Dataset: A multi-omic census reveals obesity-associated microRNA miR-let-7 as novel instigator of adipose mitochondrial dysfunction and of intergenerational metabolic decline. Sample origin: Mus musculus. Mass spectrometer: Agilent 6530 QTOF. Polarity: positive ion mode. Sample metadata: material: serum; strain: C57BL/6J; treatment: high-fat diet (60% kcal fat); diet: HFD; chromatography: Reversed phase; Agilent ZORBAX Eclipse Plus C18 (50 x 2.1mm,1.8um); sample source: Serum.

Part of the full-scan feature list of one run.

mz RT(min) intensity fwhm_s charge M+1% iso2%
386.396 6.81 1.3e3 3 - - -
145.080 6.81 1.2e3 4 - - -
118.085 6.81 8.4e2 3 - - -
443.303 6.82 1.2e3 13 - - -
943.988 6.82 1.2e3 7 - - -
458.278 6.82 1.1e3 18 - - -
261.131 6.82 8.5e2 9 - - -
209.154 6.82 2.5e3 2 - - -
275.164 6.82 2.1e3 7 - - -
393.252 6.82 1.4e3 3 - - -
434.332 6.82 1.0e3 9 - - -
487.169 6.84 7.3e2 3 - - -
443.309 6.84 1.1e3 2 - - -
217.107 6.84 1.0e3 3 - - -
447.343 6.84 7.3e2 6 - - -
275.166 6.85 2.1e3 4 - - -
899.443 6.85 1.1e3 15 - - -
371.260 6.85 9.3e2 7 - - -
100.183 6.85 8.1e2 17 - - -
411.253 6.85 7.7e2 4 - - -
100.156 6.86 1.6e3 34 - - -
121.172 6.86 8.4e2 2 - - -
352.339 6.86 2.0e3 19 - - -
447.350 6.86 7.8e2 5 - - -
405.297 6.87 7.4e2 7 - - -
114.066 6.87 1.6e3 4 - - -
391.283 6.87 7.4e2 5 - - -
900.445 6.87 6.9e2 17 - - -
458.283 6.88 1.0e3 4 - - -
417.301 6.88 1.1e3 7 - - -
458.275 6.88 1.0e3 7 - - -
859.604 6.89 2.9e3 23 - - -
434.337 6.89 1.5e3 5 - - -
804.486 6.89 1.3e3 4 1 44 -
145.114 6.89 7.9e2 10 - - -
178.125 6.89 7.7e2 7 - - -
200.202 6.90 4.3e3 2 - - -
455.313 6.90 1.1e3 5 - - -
287.161 6.90 8.9e2 1 - - -
335.212 6.90 8.0e2 3 - - -
319.224 6.91 1.4e3 12 - - -
922.542 6.91 1.1e3 5 1 44 -
359.241 6.91 7.3e2 3 - - -
100.184 6.91 7.9e2 15 - - -
121.139 6.92 2.0e3 7 - - -
314.273 6.92 6.9e2 2 - - -
315.195 6.92 1.3e3 3 - - -
353.241 6.92 7.0e2 5 - - -
327.079 6.93 2.8e3 2 - - -
393.244 6.93 1.6e3 8 1 36 -
238.180 6.93 9.3e2 9 - - -
901.423 6.93 6.9e2 4 1 50 -
393.250 6.93 1.8e3 4 - - -
371.252 6.93 7.9e2 3 - - -
434.332 6.94 1.3e3 7 - - -
147.078 6.94 9.2e2 4 - - -
145.985 6.94 1.8e3 33 - - -
122.093 6.95 1.4e3 34 - - -
297.242 6.95 1.2e3 4 - - -
417.299 6.95 1.2e3 4 - - -
435.332 6.95 7.4e2 5 - - -
353.342 6.95 7.3e2 7 - - -
116.106 6.95 7.0e2 10 - - -
454.297 6.95 1.4e3 3 - - -
455.307 6.96 1.3e3 4 - - -
454.291 6.96 1.3e3 3 - - -
476.282 6.96 7.6e2 2 - - -
173.079 6.96 7.3e2 8 - - -
105.109 6.97 1.1e3 3 - - -
158.153 6.97 8.4e2 21 - - -
518.322 6.97 3.3e3 4 1 34 -
447.340 6.97 9.8e2 9 - - -
997.692 6.97 9.5e2 12 - - -
261.130 6.97 9.3e2 4 - - -
391.283 6.97 7.8e2 1 - - -
140.068 6.97 6.9e2 7 - - -
452.518 6.98 2.9e3 2 1 33 -
943.991 6.98 1.8e3 15 - - -
145.108 6.98 7.8e2 3 - - -
257.302 6.99 7.5e2 16 - - -
493.149 6.99 3.5e3 2 1 32 -
325.229 7.00 2.2e3 3 1 34 -
555.316 7.00 1.9e3 2 - - -
366.242 7.00 1.7e3 2 - - -
387.218 7.00 1.7e3 1 - - -
59.061 7.00 1.5e3 3 - - -
367.240 7.00 1.3e3 2 - - -
416.299 7.00 7.2e2 4 - - -
162.904 7.00 6.9e2 4 - - -
1020.758 7.00 7.3e2 2 - - -
546.369 7.00 6.9e2 1 - - -
414.430 7.01 1.0e3 3 - - -
261.134 7.02 9.9e2 8 - - -
158.962 7.02 8.2e2 5 - - -
941.701 7.02 7.0e2 15 - - -
221.155 7.03 1.3e3 2 - - -
1020.772 7.03 7.7e2 4 1 59 -
546.360 7.03 7.4e2 1 - - -
226.952 7.03 1.4e3 8 - - -
901.433 7.03 7.8e2 7 - - -
434.333 7.04 1.7e3 6 - - -
122.095 7.04 1.2e3 5 - - -
862.529 7.04 1.2e3 5 - - -
124.086 7.04 1.1e3 19 - - -
135.002 7.04 7.5e2 10 - - -
90.508 7.04 8.9e2 17 - - -
136.051 7.04 7.4e2 3 - - -
227.124 7.05 1.7e3 8 - - -
458.281 7.05 1.1e3 7 - - -
501.164 7.05 1.0e3 17 - - -
121.167 7.05 9.3e2 3 - - -
663.447 7.05 7.7e2 5 - - -
407.209 7.05 6.9e2 8 - - -
217.105 7.05 1.6e3 26 - - -
422.327 7.05 1.2e3 14 - - -
980.591 7.05 7.8e2 4 - - -
722.504 7.05 7.0e2 4 - - -
145.078 7.06 1.4e3 12 - - -
455.309 7.06 1.1e3 10 - - -
80.947 7.07 8.6e2 10 - - -
121.140 7.08 1.4e3 7 - - -
458.274 7.08 1.2e3 2 - - -
145.109 7.08 9.1e2 3 - - -
314.244 7.08 7.9e2 2 - - -
329.203 7.08 7.6e2 4 - - -
276.171 7.08 7.3e2 3 - - -
902.425 7.08 7.1e2 4 - - -
417.295 7.09 1.7e3 6 - - -
340.361 7.09 1.7e3 6 - - -
319.223 7.09 1.0e3 4 - - -
327.194 7.09 7.8e2 5 - - -
313.236 7.09 3.7e3 5 - - -
243.136 7.09 1.2e3 6 - - -
353.321 7.09 9.7e2 2 - - -
396.328 7.09 9.4e2 4 - - -
481.239 7.09 9.2e2 4 - - -
294.182 7.09 7.5e2 3 - - -
291.252 7.10 2.1e3 3 1 23 -
297.238 7.10 8.7e2 3 - - -
722.496 7.10 7.5e2 4 - - -
357.262 7.10 3.1e3 4 1 29 -
308.279 7.10 2.7e3 4 1 20 -
392.172 7.10 1.4e3 7 - - -
195.126 7.10 7.0e2 4 - - -
335.272 7.11 1.8e3 3 - - -
998.693 7.11 8.1e2 21 - - -
147.075 7.11 7.0e2 4 - - -
678.474 7.11 7.9e2 5 - - -
209.154 7.12 7.6e2 2 - - -
485.191 7.13 1.7e3 14 - - -
351.194 7.13 1.1e3 4 - - -
178.121 7.13 7.6e2 19 - - -
480.243 7.14 1.3e3 1 - - -
64.081 7.14 1.3e3 66 - - -
496.588 7.14 1.0e3 4 - - -
365.134 7.15 1.9e3 4 - - -
447.348 7.15 1.2e3 11 - - -
534.299 7.15 1.2e3 6 1 45 -
147.982 7.15 8.6e2 3 - - -
124.086 7.15 8.4e2 5 - - -
228.269 7.15 3.4e3 49 - - -
365.139 7.15 1.9e3 3 - - -
586.311 7.16 2.1e3 8 1 37 -
997.693 7.16 1.3e3 16 - - -
158.152 7.16 7.6e2 6 - - -
330.263 7.16 2.5e3 4 - - -
434.335 7.16 1.7e3 16 - - -
654.296 7.16 1.1e3 4 - - -
351.201 7.16 9.8e2 2 - - -
1013.666 7.16 8.4e2 15 - - -
341.362 7.16 7.1e2 7 - - -
261.133 7.17 9.2e2 8 - - -
342.372 7.18 1.3e3 34 - - -
336.224 7.18 1.1e3 6 - - -
258.245 7.18 9.6e2 3 - - -
480.235 7.19 1.5e3 8 - - -
831.420 7.19 1.2e3 5 1 72 -
522.353 7.19 8.6e2 7 - - -
458.277 7.19 1.2e3 5 - - -
182.190 7.19 9.8e2 29 - - -
426.308 7.19 7.6e2 2 - - -
616.455 7.19 6.9e2 4 - - -
195.125 7.20 8.2e2 7 - - -
1038.635 7.20 7.8e2 5 - - -
399.252 7.20 1.7e3 2 - - -
421.231 7.20 1.4e3 2 - - -
920.565 7.20 1.1e3 5 1 52 44
360.338 7.20 1.0e3 2 - - -
276.167 7.20 8.4e2 5 - - -
407.208 7.20 7.6e2 11 - - -
391.284 7.21 9.4e2 11 - - -
572.436 7.21 7.5e2 2 - - -
340.358 7.22 1.8e3 25 - - -
121.139 7.22 1.4e3 11 - - -
678.480 7.22 7.6e2 4 - - -
861.619 7.22 7.4e2 2 - - -
158.156 7.22 8.2e2 2 - - -
532.383 7.23 9.5e2 2 - - -
258.247 7.23 8.2e2 4 - - -
342.370 7.24 1.4e3 2 - - -
